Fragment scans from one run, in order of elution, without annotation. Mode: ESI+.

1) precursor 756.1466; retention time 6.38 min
Peak m/z	norm. int. [%]
184.0727	62
262.2521	13
546.5255	4
558.5251	26
560.5527	4
575.5077	4
576.5264	26
601.5117	6
615.4999	3
731.5978	3
732.5515	8
738.5846	100
753.5786	4
754.5267	7

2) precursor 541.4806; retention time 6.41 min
Peak m/z	norm. int. [%]
285.2442	43
313.2704	56
523.4611	100
523.5029	6

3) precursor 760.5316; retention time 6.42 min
Peak m/z	norm. int. [%]
124.9998	4
184.0730	100
185.0760	35
186.0776	15
758.1405	7

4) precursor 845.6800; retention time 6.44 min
Peak m/z	norm. int. [%]
184.0728	22
660.5892	9
758.5668	100
787.5888	7
845.6705	89

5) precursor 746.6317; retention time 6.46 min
Peak m/z	norm. int. [%]
125.0001	7
184.0733	100
285.2433	9
311.2585	15
313.2746	20
339.2900	10
548.5302	3
549.4869	48
566.5457	6
567.4980	13
584.5593	6
605.5411	7
728.5939	11
744.1840	8

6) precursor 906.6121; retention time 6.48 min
Peak m/z	norm. int. [%]
264.2686	5
603.5322	55
628.5973	16
630.6105	3
646.6119	14
808.6630	68
822.5657	9
826.6732	18
870.5823	5
888.5931	11
906.6044	100

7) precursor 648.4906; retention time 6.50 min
Peak m/z	norm. int. [%]
229.2078	2
257.2114	34
264.2650	16
266.2829	3
285.2411	38
294.3159	1
364.2620	17
392.2915	32
408.2450	15
507.4534	3
507.4695	10
507.4890	12
630.5986	24
630.6198	36
630.6442	5
648.4893	100

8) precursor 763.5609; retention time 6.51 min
Peak m/z	norm. int. [%]
184.0733	100
185.0763	39
186.0775	24
264.2694	8
376.2601	12
377.2633	12
387.2882	22
388.2931	28
546.5192	10
547.5222	8
548.5223	8
564.5362	7
565.5424	8
566.5349	22
578.5258	8
584.5497	5
603.5235	6
606.5554	10
622.5234	20
727.5954	7
728.5916	94
746.6004	57

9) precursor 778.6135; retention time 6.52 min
Peak m/z	norm. int. [%]
598.5511	4
637.5165	100
760.6041	10

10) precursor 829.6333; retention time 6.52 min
Peak m/z	norm. int. [%]
184.0729	67
262.2571	5
281.2683	4
459.2222	5
465.3413	4
472.2464	6
601.5204	100
631.6042	4
631.6270	3
648.5806	8
649.6127	6
649.6326	25
667.6454	8
680.4643	10
710.4742	4
742.5103	17
742.5402	59
746.5629	28
771.5876	10
784.5834	27
811.6607	31
811.6920	35

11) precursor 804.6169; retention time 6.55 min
Peak m/z	norm. int. [%]
184.0726	22
605.5461	29
619.5602	100
621.4880	3
624.5685	3
663.5352	9
689.6423	3
746.5649	99

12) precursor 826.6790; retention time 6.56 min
Peak m/z	norm. int. [%]
184.0738	16
262.2523	7
264.2643	8
264.2848	3
280.2590	4
601.5177	4
602.5117	7
602.5411	5
603.5267	4
610.5964	4
628.6017	34
630.6094	5
641.5678	7
641.5914	3
646.6098	58
664.5978	4
664.6185	18
685.5697	11
766.5596	5
768.5534	4
768.5849	11
808.6572	100

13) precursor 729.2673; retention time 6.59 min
Peak m/z	norm. int. [%]
264.2677	22
265.2704	14
530.5242	4
531.5307	10
548.5377	12
549.5414	33
567.5543	6
710.5916	14
711.5919	100

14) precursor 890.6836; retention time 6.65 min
Peak m/z	norm. int. [%]
264.2682	14
587.5378	5
612.6048	10
630.6146	25
648.6239	3
792.6680	100
810.6788	26
872.6125	4

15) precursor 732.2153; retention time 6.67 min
Peak m/z	norm. int. [%]
184.0730	100
185.0754	10
589.5181	4
590.5112	4
591.5222	9
713.6060	4
730.2615	3

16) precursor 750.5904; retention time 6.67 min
Peak m/z	norm. int. [%]
292.2982	3
361.2730	56
364.2609	15
387.2883	38
390.2751	41
484.2796	6
609.5217	100
732.5323	4

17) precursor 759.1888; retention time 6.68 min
Peak m/z	norm. int. [%]
124.9976	3
184.0720	100
185.0738	10
186.0786	4
579.5711	3
757.1558	4
757.5414	5
757.5628	4

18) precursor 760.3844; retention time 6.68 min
Peak m/z	norm. int. [%]
86.0978	5
124.9998	11
184.0725	100
184.8574	9
184.9636	5
185.0646	7
185.1678	7
478.3244	3
496.3369	9
504.3434	4
577.5157	4
758.1567	25

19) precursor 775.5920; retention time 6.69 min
Peak m/z	norm. int. [%]
292.3012	3
385.2726	80
386.2767	100
390.2756	49
391.2794	41
508.2785	5
509.2840	8
634.5244	50
757.5355	6

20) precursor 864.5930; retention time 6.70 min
Peak m/z	norm. int. [%]
279.2708	4
311.2567	3
339.2857	7
512.2854	4
561.5056	5
561.5292	31
570.3168	3
679.5641	10
763.5383	4
763.5984	20
780.5616	13
782.5648	3
846.5869	8
864.5990	100

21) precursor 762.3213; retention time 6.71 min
Peak m/z	norm. int. [%]
124.9999	6
184.0730	100
185.0757	44
186.0775	19
760.1541	10

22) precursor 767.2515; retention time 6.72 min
Peak m/z	norm. int. [%]
184.0688	31
184.0917	3
185.0793	14
478.3159	9
577.5242	4
578.5219	8
625.5024	11
625.5165	28
626.5007	49
626.5258	100
760.5723	5
762.4847	9
762.5657	5
762.5920	55

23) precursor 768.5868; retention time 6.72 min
Peak m/z	norm. int. [%]
184.0732	26
627.5316	39
760.5811	100
768.5807	90

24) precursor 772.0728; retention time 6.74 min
Peak m/z	norm. int. [%]
184.0731	77
262.2517	7
263.2558	5
313.2732	8
337.2697	9
573.5461	11
574.5375	6
575.5042	15
591.5510	16
593.5090	6
599.4979	13
600.4988	8
630.5423	5
723.4919	18
724.4944	13
729.4755	8
753.6033	41
754.6071	16
760.5802	100
761.5833	87
762.5917	14
772.0746	25

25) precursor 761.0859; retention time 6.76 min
Peak m/z	norm. int. [%]
86.0979	3
125.0002	8
184.0728	100
185.0748	5
758.1556	4

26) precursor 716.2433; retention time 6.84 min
Peak m/z	norm. int. [%]
184.0671	35
326.2685	4
339.2207	11
339.2914	39
340.2926	45
377.2695	21
390.2871	12
575.5126	100
575.5439	14
575.5582	5
577.5179	24
601.5092	9

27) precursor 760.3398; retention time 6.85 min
Peak m/z	norm. int. [%]
86.0981	4
125.0003	9
184.0734	100
184.9627	5
496.3401	7
758.1580	19

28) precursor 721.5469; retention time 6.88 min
Peak m/z	norm. int. [%]
184.0729	3
578.5199	24
579.5212	18
580.5255	93
606.5479	30
721.5438	100

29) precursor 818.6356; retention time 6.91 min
Peak m/z	norm. int. [%]
184.0721	8
633.5782	100
677.5461	82
760.5803	47

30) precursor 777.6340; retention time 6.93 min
Peak m/z	norm. int. [%]
184.0737	31
185.0757	5
361.2702	10
362.2731	9
364.2605	10
365.2589	5
385.2716	18
386.2769	22
387.2887	84
388.2923	99
390.2762	52
391.2809	35
392.2929	11
393.2953	6
413.3034	16
414.3057	24
416.2902	7
417.2945	10
511.3087	8
592.5735	10
636.5402	100
759.5480	10

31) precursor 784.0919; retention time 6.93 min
Peak m/z	norm. int. [%]
184.0732	100
185.0751	4
586.5583	13
600.4983	6
603.5809	4
604.5585	16
724.4879	6
760.5795	5
765.6288	13
766.6235	35
782.5184	5
782.5619	4

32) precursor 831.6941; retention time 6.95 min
Peak m/z	norm. int. [%]
184.0747	18
467.3587	3
603.5322	33
633.6365	2
646.5869	2
651.6464	4
669.6528	2
744.5468	24
813.6497	1
813.6866	3
831.6876	100

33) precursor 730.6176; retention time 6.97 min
Peak m/z	norm. int. [%]
284.2931	11
532.5428	3
550.5537	70
568.5632	100
730.6131	51

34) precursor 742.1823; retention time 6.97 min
Peak m/z	norm. int. [%]
264.2676	20
278.2832	6
544.5400	9
562.5498	44
580.5648	6
601.5157	8
627.5253	11
724.6037	100

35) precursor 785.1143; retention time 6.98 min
Peak m/z	norm. int. [%]
125.0007	4
184.0721	100
185.0774	5
262.2529	8
574.5521	4
575.5509	3
586.5491	13
587.5675	6
604.5626	17
605.5753	11
760.5739	4
761.5927	3
766.6192	44
767.6196	47
782.5649	3
783.1629	5

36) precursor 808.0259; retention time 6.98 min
Peak m/z	norm. int. [%]
184.0727	11
262.2517	16
263.2560	10
609.5800	10
611.5939	3
625.5132	12
626.5848	6
627.5847	35
645.5999	5
749.5035	15
787.5917	4
788.6105	3
789.6350	100
790.6398	5

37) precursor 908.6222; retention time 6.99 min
Peak m/z	norm. int. [%]
286.0614	2
304.0818	2
605.5461	52
630.6045	2
648.6342	4
666.6314	2
810.5952	2
810.6749	19
824.5820	9
828.6971	4
872.5948	7
890.6029	10
890.6396	2
908.6111	100

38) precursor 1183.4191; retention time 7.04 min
Peak m/z	norm. int. [%]
289.1505	24
614.3261	18
713.3977	12
831.0256	14
887.5734	15
937.1010	28
993.6490	26
994.1442	12
1014.5622	13
1050.1820	28
1050.6904	15
1087.3304	21
1087.6718	24
1120.3550	79
1120.6908	100
1123.7195	24
1124.2269	15
1139.6957	16
1173.2565	31
1173.7538	22
1177.7069	24
1178.0393	25

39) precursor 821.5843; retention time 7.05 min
Peak m/z	norm. int. [%]
184.0729	24
185.0772	3
636.5926	5
679.5582	7
680.5669	100
763.5870	5
818.9694	4

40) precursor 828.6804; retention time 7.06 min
Peak m/z	norm. int. [%]
184.0747	11
264.2657	15
282.2749	3
284.2906	5
302.3094	3
366.3781	4
441.3458	5
604.5440	9
612.6078	7
629.5710	4
630.6145	39
648.6279	98
666.6369	100
729.5724	4
768.5133	8
770.5930	18
793.6218	3
810.6766	99
825.9570	5

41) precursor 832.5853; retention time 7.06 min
Peak m/z	norm. int. [%]
184.0717	19
604.5346	3
649.5111	3
652.5994	4
745.5526	4
773.5110	4
774.5969	100
814.6509	3
832.5848	67

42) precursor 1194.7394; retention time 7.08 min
Peak m/z	norm. int. [%]
289.1497	5
614.3287	5
937.1046	6
993.6457	5
1014.5534	5
1050.1881	6
1050.6869	5
1087.3334	3
1087.6703	7
1120.3563	16
1120.6934	28
1123.7229	5
1139.6963	4
1173.2615	5
1173.7421	4
1177.7128	7
1178.0353	8
1183.3805	52
1183.7137	100
1189.0559	6
1189.3925	16
1194.7446	6

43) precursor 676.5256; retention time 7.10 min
Peak m/z	norm. int. [%]
266.2869	2
285.2413	47
294.3163	3
307.3025	5
313.2712	21
364.2607	9
392.2922	28
408.2563	2
535.5032	16
658.5080	3
676.5221	100

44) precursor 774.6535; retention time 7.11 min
Peak m/z	norm. int. [%]
86.0979	3
124.9997	9
184.0728	100
264.2681	6
265.2709	7
311.2568	5
313.2740	40
339.2895	40
341.3051	6
510.3546	5
564.5574	3
575.5566	5
576.5609	16
577.5172	83
592.5616	3
593.5668	6
594.5711	18
595.5283	24
756.6229	57
772.1285	14

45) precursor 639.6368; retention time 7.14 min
Peak m/z	norm. int. [%]
88.1141	62
264.2672	28
534.5002	32
552.5364	8
621.5945	60
639.6298	100

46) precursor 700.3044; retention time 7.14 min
Peak m/z	norm. int. [%]
311.2534	13
313.2732	19
337.2701	27
390.2718	100
559.4921	17

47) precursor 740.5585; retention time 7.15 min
Peak m/z	norm. int. [%]
67.0547	1
133.0940	2
179.9863	1
265.2708	1
337.2731	4
339.2871	28
351.2904	3
353.3050	13
363.2715	2
388.2621	9
390.2771	4
402.2735	11
404.3036	1
476.3042	1
581.5083	2
587.5386	4
599.5319	25
625.5084	3
697.4559	6
722.5480	5
740.5529	100

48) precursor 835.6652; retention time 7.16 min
Peak m/z	norm. int. [%]
124.9987	2
184.0732	36
185.0765	3
650.6008	3
748.6167	2
776.5682	2
777.6158	4
817.6567	2
835.6616	100

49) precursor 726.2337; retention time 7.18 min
Peak m/z	norm. int. [%]
308.3003	5
335.2540	20
335.2722	3
337.2726	18
339.2876	100
388.2547	43
390.2629	5
390.2833	13
392.2891	13
462.2941	8
585.5241	66
682.4892	12
683.4772	7
683.5122	8
691.5529	7
708.5363	24

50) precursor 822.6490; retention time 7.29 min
Peak m/z	norm. int. [%]
184.0732	47
185.0747	3
681.5757	100
764.6018	10
804.6532	3

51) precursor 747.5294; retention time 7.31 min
Peak m/z	norm. int. [%]
184.0729	59
185.0758	9
605.5444	11
606.5522	100

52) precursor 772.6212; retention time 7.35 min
Peak m/z	norm. int. [%]
184.0725	20
631.5598	12
770.1403	1
772.6149	100

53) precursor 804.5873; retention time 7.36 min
Peak m/z	norm. int. [%]
184.0774	1
387.2881	10
388.2573	1
389.3012	1
390.2752	8
392.2921	1
413.3112	1
415.3189	19
416.2956	1
417.3358	1
418.3077	6
510.2858	1
538.3255	1
663.5688	12
746.5987	1
769.6356	1
786.5701	1
786.5940	1
802.0180	1
804.5836	100

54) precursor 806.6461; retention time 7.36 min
Peak m/z	norm. int. [%]
184.0725	4
262.2517	3
264.2674	4
280.2636	1
387.2844	2
388.2880	2
389.2934	1
390.2730	1
391.2800	1
415.3128	1
416.3222	3
417.3304	3
419.3109	1
614.5751	1
624.5869	1
626.5842	19
628.5953	2
644.5891	6
665.5765	8
691.6590	1
788.6482	1
806.6401	100

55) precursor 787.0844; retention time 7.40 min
Peak m/z	norm. int. [%]
184.0727	91
185.0754	8
250.2524	3
264.2680	22
576.5739	8
588.5706	33
590.5880	5
605.5512	4
606.5799	36
607.5812	6
768.6312	100
769.6373	17

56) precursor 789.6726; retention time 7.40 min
Peak m/z	norm. int. [%]
86.0982	4
125.0001	11
184.0730	100
184.9621	4
185.0753	39
525.3726	4
787.0978	17

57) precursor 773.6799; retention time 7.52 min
Peak m/z	norm. int. [%]
184.0732	73
631.5613	7
632.5668	100
755.6416	6

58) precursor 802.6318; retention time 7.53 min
Peak m/z	norm. int. [%]
184.0728	14
264.2678	5
265.2724	4
313.2729	10
339.2877	6
341.3040	6
367.3199	11
603.5905	5
604.5923	17
605.5477	35
620.5938	12
621.5985	23
622.6033	78
623.5585	12
638.6056	11
639.6100	27
640.6138	100
784.6541	59
785.6700	5

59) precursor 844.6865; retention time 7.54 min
Peak m/z	norm. int. [%]
184.0725	9
629.6033	10
647.6129	17
659.5941	100
665.6204	12
786.5928	5
809.6633	46
827.6726	42

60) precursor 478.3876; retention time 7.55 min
Peak m/z	norm. int. [%]
88.1119	100
371.0896	6

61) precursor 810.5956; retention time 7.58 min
Peak m/z	norm. int. [%]
264.2680	11
284.2938	3
612.6050	10
627.5288	10
630.6152	87
648.6262	100
751.5216	14
792.6661	49
810.5943	40

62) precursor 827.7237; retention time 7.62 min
Peak m/z	norm. int. [%]
264.2686	10
265.2712	7
617.6031	6
628.5980	6
629.6033	34
630.6174	8
631.6185	4
646.6115	7
647.6145	40
648.6273	15
665.6250	6
809.6654	100
810.6783	14

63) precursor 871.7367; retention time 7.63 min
Peak m/z	norm. int. [%]
184.0723	17
685.6148	4
686.6163	21
788.6149	17
808.6636	4
813.6813	100

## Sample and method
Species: Mus musculus
Study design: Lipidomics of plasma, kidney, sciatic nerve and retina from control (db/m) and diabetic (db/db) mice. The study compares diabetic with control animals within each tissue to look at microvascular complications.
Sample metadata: material: sciatic nerve; genotype: db/db; health: diabetic; enos background: +/+
Title: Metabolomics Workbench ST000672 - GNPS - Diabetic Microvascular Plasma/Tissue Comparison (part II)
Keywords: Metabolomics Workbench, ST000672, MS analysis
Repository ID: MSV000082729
